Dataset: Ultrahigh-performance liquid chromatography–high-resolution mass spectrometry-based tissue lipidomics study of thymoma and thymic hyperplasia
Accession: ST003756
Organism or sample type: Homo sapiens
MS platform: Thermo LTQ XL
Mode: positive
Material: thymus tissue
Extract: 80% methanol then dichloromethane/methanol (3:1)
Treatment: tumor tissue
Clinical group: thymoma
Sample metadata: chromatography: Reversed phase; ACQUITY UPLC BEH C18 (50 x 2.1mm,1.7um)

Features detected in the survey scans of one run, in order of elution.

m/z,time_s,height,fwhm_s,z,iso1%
659.255,46,2.2e4,4,-,-
343.331,46,2.2e4,4,-,-
522.256,46,2.0e4,4,-,-
341.315,47,7.3e4,4,-,-
334.213,47,5.1e4,6,-,-
546.279,47,4.2e4,4,1,29
440.334,47,4.0e4,5,-,-
336.229,47,3.9e4,5,-,-
464.334,47,3.8e4,6,-,-
280.263,47,3.7e4,6,-,-
597.336,47,2.8e4,5,-,-
258.279,47,2.7e4,4,-,-
472.341,47,2.7e4,4,-,-
492.305,47,1.9e4,5,-,-
641.361,47,1.7e4,4,-,-
618.374,47,1.6e4,4,-,-
664.344,47,1.4e4,5,-,-
162.123,47,1.4e4,5,-,-
548.272,48,1.3e5,4,-,-
488.356,48,8.8e4,4,-,-
606.292,48,8.0e4,4,-,-
422.324,48,6.5e4,4,-,-
553.310,48,6.3e4,5,1,36
279.159,48,4.5e4,6,-,-
1025.558,48,4.1e4,5,1,69
532.381,48,3.7e4,5,1,46
476.274,48,2.8e4,7,-,-
572.295,48,1.7e4,5,-,-
390.335,48,1.7e4,4,-,-
400.304,49,1.5e5,4,1,21
444.330,49,1.2e5,4,1,24
389.110,49,7.2e4,4,-,-
421.234,49,6.5e4,4,-,-
566.319,49,6.1e4,4,-,-
356.278,49,5.9e4,5,1,20
1093.620,49,5.1e4,4,1,71
1065.530,49,4.6e4,4,-,-
532.277,49,3.8e4,5,-,-
466.350,49,3.3e4,4,-,-
1111.664,49,3.1e4,4,-,-
527.309,49,2.8e4,4,-,-
1001.557,49,2.7e4,3,1,56
484.278,49,2.5e4,11,-,-
131.574,49,2.4e4,4,-,-
675.406,49,1.9e4,5,-,-
519.325,49,1.6e4,5,-,-
1087.667,49,1.5e5,4,1,75
524.273,49,1.2e5,6,1,23
442.351,49,1.1e5,5,1,28
558.293,49,5.5e4,7,-,-
1019.605,49,5.0e4,6,1,72
406.137,49,4.5e4,4,-,-
114.288,49,3.6e4,3,-,-
502.340,49,3.4e4,7,-,-
1037.653,49,3.4e4,4,-,-
136.086,49,3.0e4,6,-,-
502.146,49,1.8e4,3,-,-
452.275,50,1.1e5,6,1,17
995.607,50,1.0e5,4,1,58
116.182,50,6.6e4,3,-,-
198.742,50,3.4e4,11,-,-
1113.683,50,2.9e4,5,-,-
429.306,50,2.6e4,11,-,-
284.294,50,2.4e4,4,-,-
633.359,50,2.4e4,7,-,-
634.450,50,2.3e4,4,-,-
526.337,50,2.3e4,4,-,-
474.356,50,2.2e4,6,-,-
572.253,50,2.1e4,7,-,-
953.559,50,2.0e4,5,-,-
965.940,50,1.9e4,22,-,-
125.825,50,1.7e4,7,-,-
315.413,50,1.4e4,13,-,-
503.284,51,1.5e5,5,-,-
1063.667,51,8.1e4,4,1,57
503.273,51,7.0e4,5,-,-
196.863,51,6.3e4,11,-,-
1041.531,51,5.3e4,5,1,45
283.741,51,5.2e4,16,-,-
418.388,51,4.0e4,4,-,-
298.274,51,3.3e4,13,-,-
611.352,51,3.3e4,4,-,-
1089.693,51,3.1e4,6,1,72
528.283,51,2.9e4,4,-,-
544.292,51,2.5e4,7,-,-
516.306,51,2.5e4,5,-,-
655.380,51,2.5e4,4,-,-
546.396,51,2.2e4,6,-,-
590.423,51,2.1e4,6,-,-
361.273,51,1.9e4,9,-,-
284.331,52,1.5e5,4,-,-
125.574,52,5.6e4,8,-,-
298.346,52,4.6e4,4,-,-
546.366,52,3.4e4,7,-,-
567.325,52,2.7e4,7,-,-
342.372,52,2.4e4,4,-,-
468.367,52,2.3e4,4,-,-
288.198,52,1.8e4,5,-,-
485.278,52,1.8e4,4,-,-
482.323,53,1.3e5,5,1,24
